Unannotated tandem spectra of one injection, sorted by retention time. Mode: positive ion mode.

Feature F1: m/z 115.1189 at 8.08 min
peaks = [(56.0498, 129), (58.0654, 1000), (87.0916, 637)]

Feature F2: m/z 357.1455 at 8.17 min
peaks = [(113.0711, 1000), (244.8918, 214), (251.8654, 260), (262.9027, 259), (304.9529, 227), (314.9374, 289), (315.2293, 908), (336.2615, 237), (342.3785, 250)]

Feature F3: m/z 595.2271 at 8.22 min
peaks = [(162.9071, 108), (455.3130, 1000)]

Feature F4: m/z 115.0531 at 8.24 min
peaks = [(56.0498, 137), (58.0654, 1000), (87.0917, 635)]

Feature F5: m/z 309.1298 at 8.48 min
peaks = [(90.9766, 111), (266.2045, 21), (268.2639, 205), (309.1305, 1000)]

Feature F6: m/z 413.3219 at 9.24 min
peaks = [(84.0832, 10), (96.9784, 10), (110.8553, 10), (220.8569, 9), (368.0638, 11), (371.1620, 224), (372.1652, 201), (413.3235, 1000)]

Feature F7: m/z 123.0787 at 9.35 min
peaks = [(81.0448, 62), (82.0525, 1000), (123.0803, 53)]

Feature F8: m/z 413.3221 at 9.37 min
peaks = [(53.6586, 15), (70.8354, 15), (170.5385, 18), (371.1629, 214), (372.1663, 165), (413.3240, 1000)]

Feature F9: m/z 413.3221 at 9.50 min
peaks = [(55.9326, 15), (90.9768, 20), (107.9668, 27), (144.8836, 22), (175.2098, 18), (210.7803, 17), (219.1023, 17), (291.8636, 18), (299.8545, 17), (355.2905, 18), (371.1614, 180), (372.1650, 165), (413.3236, 1000)]

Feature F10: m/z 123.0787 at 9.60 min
peaks = [(81.0447, 51), (82.0526, 1000)]

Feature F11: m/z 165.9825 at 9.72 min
peaks = [(83.0240, 47), (124.0870, 242), (142.9669, 1000), (165.9829, 185)]

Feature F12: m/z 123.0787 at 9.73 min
peaks = [(81.0448, 58), (82.0525, 1000), (123.0787, 59)]

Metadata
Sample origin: Ceratotherium simum
Instrument: Q Exactive
Preparation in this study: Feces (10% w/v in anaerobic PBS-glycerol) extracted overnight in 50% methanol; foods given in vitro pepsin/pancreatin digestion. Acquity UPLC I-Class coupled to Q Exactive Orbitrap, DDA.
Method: LC-MS/MS, Q Exactive, DDA
Material: feces
Extract: 50% methanol
Dataset: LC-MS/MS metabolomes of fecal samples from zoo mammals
